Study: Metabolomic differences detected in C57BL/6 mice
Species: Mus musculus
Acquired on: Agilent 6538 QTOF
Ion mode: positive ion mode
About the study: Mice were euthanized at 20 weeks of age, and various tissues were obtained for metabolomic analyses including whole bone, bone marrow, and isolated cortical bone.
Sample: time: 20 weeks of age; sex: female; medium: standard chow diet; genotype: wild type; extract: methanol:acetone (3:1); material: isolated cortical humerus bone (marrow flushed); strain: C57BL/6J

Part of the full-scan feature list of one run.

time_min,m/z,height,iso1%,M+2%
6.02,496.215,1.0e4,30,-
6.05,782.559,3.9e5,49,-
6.05,804.542,6.9e4,45,-
6.05,862.498,9.6e3,50,-
6.07,124.086,1.2e6,-,-
6.07,784.574,1.3e5,42,-
6.07,768.583,6.5e4,46,40
6.07,516.277,6.4e4,48,-
6.07,513.799,8.1e3,49,-
6.09,124.082,1.2e6,-,-
6.09,786.592,3.0e5,47,-
6.09,788.602,1.8e5,42,15
6.09,506.353,9.7e3,33,-
6.09,868.537,8.6e3,42,29
6.12,760.572,9.1e5,44,-
6.12,758.560,5.1e5,45,-
6.12,780.546,7.6e4,53,-
6.12,772.609,3.4e4,52,-
6.12,840.517,1.8e4,72,63
6.12,774.621,1.6e4,-,-
6.12,838.502,8.7e3,63,-
6.12,867.531,8.3e3,-,-
6.14,746.596,1.7e5,43,-
6.14,744.582,9.1e4,39,-
6.14,766.560,1.1e4,48,-
6.16,732.542,1.1e5,47,-
6.16,748.612,6.1e4,39,-
6.16,718.565,2.6e4,41,-
6.16,754.523,2.1e4,50,-
6.16,730.529,1.2e4,43,-
6.18,734.557,1.7e6,43,11
6.18,756.540,2.8e5,42,-
6.18,478.320,5.1e4,27,5
6.18,814.497,2.5e4,49,43
6.18,757.047,1.2e4,-,-
6.18,395.215,1.0e4,-,-
6.18,763.020,8.6e3,-,-
6.21,720.580,3.6e5,41,11
6.21,706.534,1.6e5,44,-
6.21,742.562,5.1e4,44,-
6.21,728.509,2.8e4,48,-
6.23,692.552,2.5e4,-,-
6.23,174.143,1.2e4,-,-
6.27,538.293,5.4e4,46,-
6.27,546.279,8.9e3,39,-
6.32,427.292,1.6e4,61,-
6.34,853.574,1.5e4,49,43
6.39,135.923,9.2e3,-,-
6.43,107.965,8.4e3,-,-
6.48,100.953,4.2e4,-,-
6.50,560.300,4.8e4,58,-
6.55,837.666,4.1e4,48,21
6.57,813.673,3.4e5,49,-
6.57,815.688,2.0e5,45,13
6.57,835.654,7.2e4,49,-
6.57,435.302,3.1e4,55,-
6.57,398.332,2.8e4,-,-
6.57,399.339,2.4e4,-,-
6.57,436.304,1.9e4,55,-
6.57,398.839,1.5e4,-,-
6.57,399.847,1.3e4,33,-
6.59,787.655,2.1e5,50,15
6.59,811.661,1.9e5,52,-
6.59,809.641,5.1e4,50,-
6.59,833.645,4.0e4,51,-
6.59,801.674,2.8e4,50,16
6.59,434.301,2.5e4,55,-
6.59,785.646,1.8e4,48,-
6.59,433.294,9.6e3,-,-
6.59,111.940,8.5e3,-,-
6.61,385.328,3.0e4,44,-
6.61,422.296,1.1e4,51,-
6.61,783.629,9.1e3,-,-
6.64,759.633,1.0e5,51,14
6.64,705.582,7.6e4,42,10
6.64,781.615,2.5e4,44,-
6.66,731.601,2.2e5,43,12
6.66,753.577,5.4e4,41,-
6.66,394.261,1.1e4,42,-
6.66,729.579,1.1e4,-,-
6.68,357.294,2.3e4,14,-
6.68,453.838,9.7e3,59,-
6.68,393.261,8.6e3,49,-
6.71,703.569,1.1e6,42,11
6.71,725.546,2.6e5,43,9
6.71,343.281,9.9e4,44,-
6.71,184.070,7.6e4,7,-
6.71,380.246,4.6e4,40,-
6.71,264.262,3.7e4,-,-
6.71,582.319,3.6e4,51,-
6.71,370.241,2.5e4,43,-
6.71,371.239,2.0e4,48,-
6.71,400.758,1.8e4,46,-
6.71,701.551,1.6e4,49,-
6.71,502.494,1.6e4,35,-
6.71,379.751,1.5e4,-,-
6.71,783.503,1.4e4,-,-
6.71,363.268,1.1e4,68,-
6.71,730.529,1.1e4,86,-
6.71,793.532,9.8e3,38,-
